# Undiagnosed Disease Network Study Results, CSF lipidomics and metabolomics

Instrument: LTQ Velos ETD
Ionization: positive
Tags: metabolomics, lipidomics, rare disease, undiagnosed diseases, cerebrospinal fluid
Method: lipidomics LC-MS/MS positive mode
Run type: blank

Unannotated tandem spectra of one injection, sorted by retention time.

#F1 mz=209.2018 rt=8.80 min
mzs = [113.086, 121.124, 123.133, 124.130, 125.131, 135.129, 139.164, 149.027, 151.135, 152.160, 153.053, 163.174, 167.009, 167.992, 173.217, 177.149, 191.165, 192.195];
intensities = [3, 6, 6, 6, 2, 6, 15, 37, 10, 26, 10, 10, 39, 3, 3, 7, 100, 14];

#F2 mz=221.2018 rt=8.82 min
mzs = [111.102, 113.043, 125.058, 133.092, 135.123, 137.160, 161.037, 162.135, 163.175, 165.039, 173.151, 175.121, 176.937, 178.910, 179.995, 193.133, 203.120, 204.030];
intensities = [4, 8, 9, 11, 3, 6, 25, 13, 29, 8, 5, 32, 10, 16, 3, 17, 100, 25];

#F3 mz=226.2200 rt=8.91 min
mzs = [100.097, 123.155, 134.180, 141.162, 144.166, 150.161, 162.175, 166.168, 167.205, 168.145, 180.198, 182.156, 184.227, 184.947, 194.144, 198.100, 208.176, 209.250];
intensities = [100, 16, 4, 48, 5, 16, 7, 69, 99, 17, 10, 4, 4, 4, 4, 6, 55, 27];

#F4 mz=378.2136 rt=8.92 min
mzs = [97.065, 115.075, 123.081, 126.931, 151.095, 190.116, 224.013, 262.046, 274.043, 308.888, 356.743, 360.112, 360.217, 360.253, 360.293];
intensities = [100, 53, 69, 43, 49, 42, 49, 59, 49, 50, 55, 74, 50, 51, 41];

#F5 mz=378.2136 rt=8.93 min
mzs = [99.059, 113.122, 115.075, 123.117, 157.083, 195.232, 231.031, 292.988, 296.992, 317.289, 318.241, 319.144, 320.179, 334.116, 342.223, 343.223, 360.225, 361.275];
intensities = [31, 18, 34, 21, 25, 28, 16, 18, 15, 19, 37, 19, 19, 20, 16, 17, 100, 98];

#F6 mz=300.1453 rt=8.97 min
mzs = [154.157, 200.047, 212.989, 225.226, 237.181, 240.267, 241.141, 242.264, 254.212, 255.302, 259.057, 270.954, 282.162, 283.106, 283.773];
intensities = [3, 5, 5, 3, 4, 10, 7, 7, 10, 5, 7, 4, 34, 100, 18];

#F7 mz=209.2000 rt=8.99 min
mzs = [100.131, 109.091, 113.083, 124.149, 125.101, 135.044, 137.132, 139.155, 149.038, 151.009, 152.121, 153.157, 163.129, 165.117, 167.031, 177.030, 182.199, 191.156];
intensities = [8, 5, 4, 7, 3, 11, 4, 24, 45, 12, 18, 9, 11, 3, 35, 5, 37, 100];

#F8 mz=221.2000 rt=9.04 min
mzs = [113.131, 121.159, 124.023, 133.117, 135.176, 139.112, 147.056, 149.175, 161.074, 162.045, 163.198, 165.170, 175.179, 178.228, 179.169, 180.072, 203.114, 204.142];
intensities = [11, 5, 5, 8, 4, 4, 5, 3, 23, 4, 14, 9, 31, 6, 27, 4, 100, 20];

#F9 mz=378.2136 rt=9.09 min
mzs = [97.065, 99.044, 109.048, 115.076, 145.185, 217.011, 295.013, 325.026, 357.023, 360.115];
intensities = [100, 52, 38, 59, 43, 33, 39, 38, 41, 81];

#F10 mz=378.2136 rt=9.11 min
mzs = [97.124, 99.038, 100.912, 111.002, 113.080, 115.140, 141.142, 157.178, 221.059, 246.290, 248.077, 290.224, 318.200, 320.217, 337.099, 343.182, 360.122, 361.163];
intensities = [29, 21, 16, 17, 21, 24, 13, 27, 13, 14, 34, 13, 38, 25, 24, 38, 100, 77];

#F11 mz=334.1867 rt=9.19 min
mzs = [97.034, 99.077, 101.047, 109.064, 111.121, 113.036, 115.070, 123.024, 149.139, 155.055, 157.040, 167.059, 169.059, 171.076, 204.077, 271.155, 316.143, 317.113];
intensities = [27, 16, 25, 25, 11, 22, 23, 10, 23, 11, 20, 20, 23, 23, 11, 12, 33, 100];

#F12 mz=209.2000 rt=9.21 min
mzs = [100.127, 113.078, 123.109, 124.085, 135.103, 139.178, 149.023, 151.189, 152.159, 153.122, 163.139, 165.176, 167.083, 177.216, 181.192, 182.196, 191.138, 192.203];
intensities = [7, 6, 4, 5, 6, 19, 46, 10, 21, 7, 16, 5, 47, 4, 7, 28, 100, 12];

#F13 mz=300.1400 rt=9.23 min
mzs = [137.139, 215.149, 225.185, 237.115, 240.193, 241.161, 255.112, 256.111, 265.218, 282.218, 283.260];
intensities = [5, 4, 4, 6, 15, 5, 12, 4, 4, 36, 100];

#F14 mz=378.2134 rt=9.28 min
mzs = [97.065, 99.044, 123.081, 123.933, 123.969, 131.962, 141.092, 148.168, 161.135, 165.085, 214.997, 215.964, 252.311, 261.052, 280.058, 318.207, 343.824, 360.200];
intensities = [65, 100, 68, 55, 50, 52, 73, 56, 67, 55, 60, 60, 57, 59, 77, 58, 52, 66];

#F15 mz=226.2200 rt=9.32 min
mzs = [86.117, 122.095, 123.149, 124.008, 127.136, 140.138, 141.076, 150.145, 155.143, 155.966, 165.187, 166.096, 180.192, 184.138, 192.226, 194.100, 208.146, 209.161];
intensities = [85, 13, 25, 4, 13, 6, 59, 22, 4, 5, 7, 100, 16, 12, 5, 3, 86, 31];

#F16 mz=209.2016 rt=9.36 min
mzs = [83.096, 97.129, 99.111, 123.085, 124.105, 127.102, 135.180, 137.030, 139.157, 147.120, 149.107, 163.213, 165.182, 166.206, 167.122, 177.189, 181.164, 191.111];
intensities = [3, 3, 3, 5, 4, 2, 9, 3, 27, 2, 40, 13, 2, 3, 33, 2, 9, 100];

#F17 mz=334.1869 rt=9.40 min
mzs = [97.121, 99.017, 101.060, 109.127, 113.087, 115.112, 123.148, 131.135, 141.162, 149.087, 157.061, 167.088, 168.942, 171.088, 257.166, 299.154, 316.222, 317.115];
intensities = [46, 20, 42, 15, 24, 35, 22, 14, 17, 26, 14, 31, 28, 40, 23, 23, 39, 100];

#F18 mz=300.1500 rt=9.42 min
mzs = [167.104, 168.072, 170.088, 220.082, 239.094, 240.194, 241.130, 242.007, 243.155, 254.234, 264.904, 282.117, 283.151];
intensities = [3, 4, 3, 3, 4, 5, 6, 3, 4, 7, 7, 27, 100];

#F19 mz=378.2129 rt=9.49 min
mzs = [97.122, 99.117, 113.007, 115.144, 123.145, 141.176, 169.208, 194.957, 248.101, 293.022, 315.240, 318.053, 318.989, 320.196, 342.386, 343.283, 360.240, 361.260];
intensities = [21, 16, 15, 21, 19, 21, 20, 21, 32, 21, 15, 36, 18, 26, 19, 20, 100, 84];

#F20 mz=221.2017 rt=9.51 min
mzs = [111.104, 113.092, 123.134, 126.965, 135.179, 149.123, 161.121, 162.041, 163.094, 165.106, 175.149, 177.128, 179.070, 185.100, 193.185, 203.225, 204.125, 221.202];
intensities = [4, 5, 3, 3, 3, 5, 18, 5, 13, 7, 13, 12, 11, 6, 14, 58, 17, 100];

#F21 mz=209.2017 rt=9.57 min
mzs = [83.096, 113.096, 121.117, 124.138, 145.170, 149.082, 151.127, 153.198, 163.194, 165.007, 167.001, 173.141, 177.119, 181.125, 182.229, 183.200, 191.105, 192.233];
intensities = [4, 6, 3, 4, 3, 42, 10, 6, 13, 3, 44, 3, 3, 7, 39, 2, 100, 9];

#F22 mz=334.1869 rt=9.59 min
mzs = [99.087, 111.090, 113.079, 115.107, 123.125, 131.080, 141.144, 149.103, 157.079, 167.123, 169.065, 171.186, 187.135, 257.182, 274.103, 299.292, 316.246, 317.180];
intensities = [21, 14, 30, 28, 11, 13, 17, 24, 22, 18, 28, 34, 10, 16, 12, 21, 34, 100];

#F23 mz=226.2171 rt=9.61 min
mzs = [100.135, 123.144, 125.136, 136.061, 141.074, 150.178, 166.151, 167.165, 168.200, 169.198, 180.211, 184.138, 190.217, 191.076, 192.143, 193.904, 208.121, 209.262];
intensities = [88, 14, 4, 5, 51, 26, 57, 100, 20, 7, 14, 6, 7, 5, 5, 4, 85, 30];

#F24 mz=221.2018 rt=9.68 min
mzs = [113.117, 125.040, 135.106, 147.105, 149.076, 151.116, 159.100, 161.190, 161.959, 163.166, 165.171, 175.195, 179.159, 185.227, 193.087, 203.151, 204.135, 212.187];
intensities = [8, 11, 5, 5, 5, 8, 5, 17, 10, 13, 18, 24, 20, 6, 29, 100, 14, 4];

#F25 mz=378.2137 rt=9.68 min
mzs = [93.857, 97.065, 99.044, 101.060, 104.096, 123.081, 128.953, 142.098, 183.778, 262.050, 274.165, 289.196, 360.112];
intensities = [40, 58, 100, 47, 45, 74, 48, 56, 41, 53, 47, 48, 82];

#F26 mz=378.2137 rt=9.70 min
mzs = [97.129, 111.144, 113.105, 123.088, 139.163, 195.183, 248.229, 293.077, 315.338, 318.063, 320.155, 334.261, 336.132, 337.212, 342.257, 343.203, 360.261, 361.115];
intensities = [23, 18, 12, 13, 10, 12, 13, 34, 15, 21, 20, 18, 12, 18, 25, 14, 81, 100];

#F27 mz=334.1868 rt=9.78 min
mzs = [97.040, 99.006, 101.102, 108.999, 113.096, 115.027, 123.009, 127.080, 148.992, 155.165, 157.076, 167.073, 169.146, 171.145, 257.181, 299.142, 316.277, 317.107];
intensities = [31, 18, 40, 15, 24, 23, 13, 12, 19, 13, 18, 18, 25, 32, 14, 11, 29, 100];

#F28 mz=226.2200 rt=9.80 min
mzs = [86.099, 100.121, 100.956, 123.077, 124.077, 136.141, 140.163, 141.154, 150.144, 152.129, 164.819, 166.112, 167.156, 168.196, 180.219, 208.129, 209.266, 226.221];
intensities = [43, 44, 3, 11, 2, 4, 3, 25, 11, 5, 2, 28, 67, 10, 4, 69, 16, 100];

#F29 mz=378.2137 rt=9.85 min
mzs = [93.090, 97.065, 99.044, 101.060, 113.060, 131.070, 151.119, 213.219, 213.229, 252.955, 261.054, 262.047, 285.719, 342.137, 346.130, 369.991];
intensities = [56, 93, 85, 100, 95, 73, 55, 50, 45, 65, 54, 70, 64, 71, 60, 50];

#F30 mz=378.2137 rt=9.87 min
mzs = [97.083, 99.123, 111.116, 113.090, 115.132, 157.018, 248.202, 292.952, 295.330, 315.200, 318.236, 320.095, 337.084, 342.221, 343.182, 359.420, 360.358, 361.199];
intensities = [28, 32, 22, 17, 26, 15, 18, 14, 21, 20, 34, 13, 17, 16, 21, 15, 100, 67];

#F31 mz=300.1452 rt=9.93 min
mzs = [165.186, 215.996, 224.991, 238.931, 241.276, 242.280, 254.052, 257.177, 264.115, 282.191, 283.231];
intensities = [3, 3, 2, 3, 7, 9, 4, 7, 4, 28, 100];

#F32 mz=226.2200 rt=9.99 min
mzs = [123.162, 127.133, 140.169, 141.167, 150.120, 152.034, 154.135, 164.148, 166.208, 167.174, 168.098, 170.156, 180.119, 190.205, 191.159, 198.158, 208.229, 209.211];
intensities = [10, 5, 7, 65, 25, 6, 4, 3, 51, 100, 25, 3, 7, 7, 5, 4, 53, 37];

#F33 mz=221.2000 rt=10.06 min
mzs = [113.134, 125.127, 133.048, 135.125, 137.136, 147.149, 149.033, 151.138, 159.137, 161.073, 163.199, 165.212, 177.191, 179.083, 193.188, 194.008, 203.104, 204.128];
intensities = [5, 6, 7, 5, 5, 8, 4, 4, 5, 16, 20, 9, 6, 24, 9, 4, 100, 19];

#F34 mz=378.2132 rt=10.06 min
mzs = [97.064, 99.043, 102.054, 102.094, 123.081, 141.092, 144.108, 233.751, 246.196, 262.046, 360.115, 368.952];
intensities = [100, 63, 53, 58, 80, 85, 55, 57, 54, 75, 98, 57];

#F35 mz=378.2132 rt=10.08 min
mzs = [99.010, 101.128, 111.074, 113.149, 115.119, 123.094, 157.095, 164.088, 248.130, 293.127, 315.214, 318.002, 320.241, 332.330, 337.212, 342.277, 360.276, 361.152];
intensities = [40, 16, 15, 27, 15, 25, 20, 13, 24, 18, 10, 31, 12, 11, 15, 11, 100, 44];

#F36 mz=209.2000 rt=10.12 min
mzs = [113.101, 121.137, 124.151, 135.134, 139.126, 147.137, 149.068, 151.139, 152.163, 153.154, 163.165, 167.136, 168.048, 177.146, 181.149, 182.227, 191.094, 192.228];
intensities = [6, 6, 5, 13, 25, 4, 54, 15, 19, 10, 13, 55, 5, 4, 5, 42, 100, 10];

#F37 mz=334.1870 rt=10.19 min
mzs = [97.031, 99.128, 101.121, 109.139, 113.094, 115.146, 131.024, 141.154, 149.142, 157.145, 167.060, 169.137, 171.081, 257.214, 275.052, 299.185, 316.196, 317.250];
intensities = [38, 14, 40, 28, 27, 32, 14, 16, 19, 18, 20, 20, 37, 16, 16, 20, 32, 100];

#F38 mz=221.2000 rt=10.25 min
mzs = [113.124, 125.123, 132.999, 135.117, 139.147, 147.173, 149.127, 159.159, 161.203, 162.084, 163.198, 165.089, 173.222, 175.132, 177.220, 193.181, 203.143, 204.140];
intensities = [5, 6, 8, 9, 4, 4, 7, 6, 16, 10, 15, 2, 4, 12, 5, 7, 100, 23];

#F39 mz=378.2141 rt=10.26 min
mzs = [97.065, 117.891, 141.091, 143.924, 148.976, 161.067, 165.096, 204.197, 259.934, 296.041, 314.127];
intensities = [100, 43, 66, 49, 43, 51, 44, 49, 58, 57, 49];

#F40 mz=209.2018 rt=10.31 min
mzs = [59.013, 102.911, 133.105, 137.063, 149.122, 151.146, 152.144, 153.138, 163.170, 165.204, 166.175, 167.091, 173.212, 177.206, 191.146];
intensities = [1, 2, 5, 3, 37, 11, 23, 8, 7, 3, 6, 26, 5, 5, 100];

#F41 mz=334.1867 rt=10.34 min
mzs = [97.031, 99.035, 100.975, 109.099, 111.037, 113.088, 115.123, 149.084, 155.125, 157.028, 167.003, 169.093, 171.136, 257.114, 274.125, 299.120, 316.145, 317.111];
intensities = [32, 13, 24, 20, 24, 21, 30, 20, 13, 18, 15, 32, 41, 17, 12, 25, 32, 100];

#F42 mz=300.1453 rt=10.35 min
mzs = [211.181, 212.145, 214.102, 224.891, 241.129, 242.281, 243.193, 245.092, 254.171, 255.236, 258.272, 265.170, 282.227, 283.229, 300.147];
intensities = [1, 1, 1, 1, 2, 1, 1, 1, 2, 1, 1, 1, 6, 17, 100];

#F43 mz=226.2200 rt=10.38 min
mzs = [113.026, 123.146, 126.102, 128.141, 150.191, 155.171, 165.088, 166.161, 167.113, 169.203, 180.123, 184.230, 191.216, 193.015, 194.211, 198.253, 208.141, 209.118];
intensities = [5, 25, 5, 4, 26, 4, 4, 76, 100, 14, 12, 5, 6, 7, 7, 7, 75, 29];

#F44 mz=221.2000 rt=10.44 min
mzs = [109.144, 113.005, 121.115, 147.075, 149.118, 161.066, 163.175, 173.143, 177.109, 178.213, 185.202, 191.033, 193.214, 203.096, 204.140];
intensities = [3, 1, 3, 6, 2, 12, 21, 2, 10, 1, 2, 3, 7, 100, 11];

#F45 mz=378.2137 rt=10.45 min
mzs = [97.064, 99.044, 129.004, 173.894, 254.854, 280.058, 281.760, 318.032, 360.114, 360.164];
intensities = [100, 97, 55, 63, 52, 64, 49, 47, 71, 47];

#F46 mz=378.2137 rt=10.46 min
mzs = [97.081, 99.135, 109.142, 115.101, 123.111, 141.102, 157.073, 248.140, 292.941, 314.998, 318.157, 319.995, 321.060, 336.698, 343.237, 360.244, 361.237, 369.297];
intensities = [14, 22, 14, 17, 15, 16, 21, 20, 21, 17, 39, 21, 14, 14, 34, 96, 100, 16];

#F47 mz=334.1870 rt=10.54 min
mzs = [97.073, 99.069, 100.999, 109.026, 111.052, 113.038, 115.031, 123.150, 149.064, 157.055, 167.025, 169.126, 171.086, 204.173, 274.203, 299.186, 316.180, 317.084];
intensities = [41, 17, 47, 18, 24, 21, 26, 19, 18, 17, 25, 25, 42, 15, 17, 29, 39, 100];

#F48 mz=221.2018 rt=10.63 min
mzs = [109.126, 113.048, 123.066, 125.119, 133.073, 135.131, 137.148, 149.062, 159.138, 161.098, 163.124, 165.111, 175.188, 177.148, 179.071, 193.207, 203.174, 204.155];
intensities = [7, 5, 6, 10, 5, 7, 6, 9, 6, 17, 28, 14, 35, 7, 21, 12, 100, 23];

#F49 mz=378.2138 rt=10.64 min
mzs = [97.065, 99.044, 109.888, 115.075, 115.131, 121.100, 163.126, 209.784, 243.139, 280.059];
intensities = [100, 91, 35, 38, 31, 45, 35, 33, 37, 40];

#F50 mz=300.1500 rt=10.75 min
mzs = [168.114, 197.103, 222.201, 225.176, 238.231, 240.199, 241.071, 242.077, 254.227, 259.146, 264.171, 265.289, 273.206, 282.134, 283.180];
intensities = [4, 4, 5, 5, 4, 4, 10, 4, 6, 4, 5, 5, 4, 42, 100];

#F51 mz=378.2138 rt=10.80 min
mzs = [97.065, 99.044, 117.989, 123.082, 239.137, 348.061, 360.117];
intensities = [76, 100, 50, 57, 41, 44, 58];

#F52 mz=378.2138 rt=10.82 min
mzs = [111.081, 113.082, 115.151, 137.128, 141.171, 142.018, 157.173, 159.192, 195.054, 293.228, 318.054, 320.100, 321.058, 334.252, 337.309, 343.202, 360.230, 361.211];
intensities = [13, 19, 19, 20, 24, 14, 17, 13, 13, 24, 45, 13, 14, 23, 14, 42, 82, 100];

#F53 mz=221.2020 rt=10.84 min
mzs = [95.088, 121.127, 123.125, 125.069, 151.164, 159.131, 161.117, 162.016, 165.044, 173.197, 175.081, 177.141, 179.183, 185.154, 193.221, 203.185, 204.127, 218.996];
intensities = [2, 5, 4, 6, 4, 3, 10, 10, 8, 2, 13, 5, 20, 5, 12, 100, 29, 3];

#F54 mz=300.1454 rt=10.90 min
mzs = [123.013, 172.155, 184.236, 200.025, 212.191, 219.242, 225.190, 226.077, 240.143, 241.040, 245.087, 254.126, 258.259, 265.144, 272.037, 278.186, 282.217, 283.178];
intensities = [3, 3, 4, 3, 6, 3, 4, 3, 11, 10, 6, 8, 3, 3, 4, 3, 39, 100];

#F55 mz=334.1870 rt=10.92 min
mzs = [99.043, 101.092, 111.129, 113.080, 115.134, 123.131, 149.121, 155.089, 157.078, 167.157, 169.016, 171.040, 187.135, 257.116, 271.103, 299.066, 316.218, 317.105];
intensities = [18, 38, 11, 12, 30, 12, 16, 12, 9, 20, 22, 29, 9, 20, 14, 18, 27, 100];

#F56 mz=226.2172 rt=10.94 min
mzs = [69.067, 99.046, 113.960, 122.065, 125.051, 137.155, 141.157, 148.155, 150.127, 165.186, 166.118, 167.215, 180.215, 185.130, 198.156, 198.915, 208.121, 209.147];
intensities = [7, 3, 9, 5, 3, 3, 31, 4, 15, 3, 78, 100, 20, 6, 12, 5, 78, 19];

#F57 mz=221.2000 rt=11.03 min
mzs = [113.075, 121.021, 123.094, 133.046, 137.115, 146.946, 151.192, 161.069, 162.028, 163.149, 175.204, 177.108, 179.114, 184.900, 188.913, 193.191, 203.108, 204.188];
intensities = [7, 7, 4, 8, 3, 4, 3, 22, 8, 18, 16, 9, 22, 5, 3, 16, 100, 14];

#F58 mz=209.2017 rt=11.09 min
mzs = [99.124, 107.091, 113.104, 123.127, 135.077, 138.138, 139.103, 149.054, 151.139, 152.151, 153.188, 163.146, 167.187, 173.163, 177.224, 181.180, 182.165, 191.114];
intensities = [2, 2, 2, 3, 6, 2, 14, 40, 7, 19, 6, 10, 36, 3, 8, 5, 34, 100];

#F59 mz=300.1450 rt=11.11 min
mzs = [204.972, 212.219, 221.209, 224.180, 241.161, 254.265, 255.135, 257.174, 258.176, 264.160, 265.116, 272.157, 282.134, 283.134, 300.142];
intensities = [1, 1, 1, 1, 2, 1, 1, 1, 1, 1, 1, 1, 6, 14, 100];

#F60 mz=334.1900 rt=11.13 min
mzs = [99.060, 101.045, 111.103, 115.100, 123.137, 131.138, 141.123, 149.143, 157.134, 167.060, 169.089, 171.105, 204.165, 270.867, 275.070, 299.120, 316.146, 317.115];
intensities = [25, 31, 21, 33, 18, 10, 10, 17, 15, 25, 21, 27, 12, 11, 10, 21, 27, 100];

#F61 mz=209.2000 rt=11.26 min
mzs = [97.108, 107.138, 111.118, 113.124, 123.110, 124.166, 133.097, 139.107, 147.120, 149.020, 151.159, 152.197, 167.079, 173.148, 177.099, 181.231, 191.121, 192.197];
intensities = [2, 2, 2, 8, 3, 9, 5, 22, 2, 56, 14, 21, 38, 4, 2, 4, 100, 13];

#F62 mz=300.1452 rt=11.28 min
mzs = [85.070, 168.147, 180.232, 212.200, 213.024, 228.151, 231.121, 237.260, 240.209, 241.177, 254.017, 255.003, 258.197, 282.092, 283.106, 283.820, 285.133];
intensities = [3, 3, 3, 7, 3, 3, 4, 3, 8, 7, 11, 7, 6, 40, 100, 3, 3];

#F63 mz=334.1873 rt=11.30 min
mzs = [97.106, 99.136, 101.099, 111.138, 113.029, 123.152, 131.097, 141.137, 149.092, 156.993, 167.156, 169.159, 171.109, 257.178, 271.212, 299.244, 316.213, 317.229];
intensities = [31, 27, 34, 24, 41, 29, 20, 14, 33, 16, 31, 30, 54, 14, 14, 22, 38, 100];

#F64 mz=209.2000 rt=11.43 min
mzs = [111.109, 113.130, 121.071, 123.069, 124.163, 135.052, 138.179, 139.116, 148.997, 151.005, 152.189, 153.199, 165.195, 167.058, 177.118, 181.218, 191.078, 192.122];
intensities = [3, 3, 3, 3, 4, 4, 5, 21, 51, 12, 21, 8, 2, 42, 4, 6, 100, 12];

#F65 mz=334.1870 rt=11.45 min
mzs = [97.086, 99.105, 101.053, 109.068, 111.110, 112.987, 115.061, 141.062, 149.109, 157.057, 167.105, 169.158, 171.100, 204.144, 297.918, 299.191, 316.332, 317.222];
intensities = [46, 34, 53, 20, 22, 23, 42, 17, 27, 24, 28, 40, 37, 14, 14, 37, 49, 100];

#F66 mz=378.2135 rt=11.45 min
mzs = [97.065, 99.044, 101.061, 113.059, 200.847, 247.769, 285.887, 306.681, 307.141, 325.801, 360.116];
intensities = [89, 84, 66, 84, 44, 43, 49, 54, 47, 43, 100];

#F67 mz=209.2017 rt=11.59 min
mzs = [99.117, 107.117, 113.088, 121.139, 124.167, 125.040, 135.171, 139.064, 147.192, 149.083, 150.061, 151.167, 153.173, 163.029, 166.992, 173.210, 181.039, 191.102];
intensities = [1, 1, 3, 6, 6, 2, 9, 34, 2, 56, 1, 14, 7, 21, 48, 3, 4, 100];

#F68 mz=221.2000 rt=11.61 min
mzs = [111.101, 113.098, 121.116, 133.161, 137.160, 151.198, 161.113, 162.032, 163.182, 164.049, 165.093, 175.158, 177.168, 179.139, 180.121, 193.214, 203.197, 204.135];
intensities = [10, 14, 6, 6, 8, 9, 30, 7, 19, 10, 8, 28, 8, 26, 6, 12, 100, 21];

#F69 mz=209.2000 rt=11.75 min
mzs = [111.047, 113.053, 121.040, 123.119, 133.111, 137.005, 138.176, 139.128, 147.139, 149.060, 153.150, 167.154, 168.215, 177.219, 181.214, 191.094, 192.203, 206.126];
intensities = [5, 4, 7, 2, 2, 3, 2, 24, 2, 48, 9, 33, 2, 3, 5, 100, 13, 2];

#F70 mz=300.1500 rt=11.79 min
mzs = [143.117, 168.048, 182.065, 198.082, 200.093, 212.136, 236.182, 237.126, 239.295, 240.167, 244.282, 254.093, 258.989, 265.153, 282.086, 283.124, 285.162, 300.149];
intensities = [1, 1, 1, 1, 1, 1, 1, 1, 1, 1, 1, 2, 1, 1, 8, 21, 1, 100];

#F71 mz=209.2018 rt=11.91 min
mzs = [100.123, 113.138, 121.135, 124.129, 125.140, 135.091, 138.165, 139.065, 149.006, 151.145, 153.140, 163.191, 167.031, 168.073, 177.059, 182.232, 191.030, 192.248];
intensities = [13, 4, 5, 9, 3, 9, 4, 18, 52, 9, 8, 8, 36, 3, 3, 38, 100, 15];

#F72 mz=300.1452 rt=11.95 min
mzs = [168.134, 171.106, 182.999, 198.244, 212.150, 240.067, 241.120, 241.927, 244.230, 264.215, 282.261, 283.138];
intensities = [3, 3, 4, 3, 4, 6, 10, 4, 3, 6, 25, 100];

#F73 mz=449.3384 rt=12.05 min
mzs = [109.101, 128.953, 150.878, 206.757, 226.846, 230.158, 251.072, 275.302, 282.282, 313.332, 394.046, 415.900, 431.349, 449.345];
intensities = [32, 40, 32, 25, 35, 25, 29, 25, 26, 32, 26, 29, 34, 100];

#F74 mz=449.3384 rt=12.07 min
mzs = [141.132, 279.255, 290.100, 291.230, 295.201, 309.060, 345.156, 365.040, 367.053, 389.094, 391.081, 405.200, 407.120, 413.173, 414.149, 431.234, 432.170, 440.206];
intensities = [19, 8, 25, 22, 10, 9, 11, 21, 8, 41, 32, 15, 10, 18, 12, 100, 27, 12];
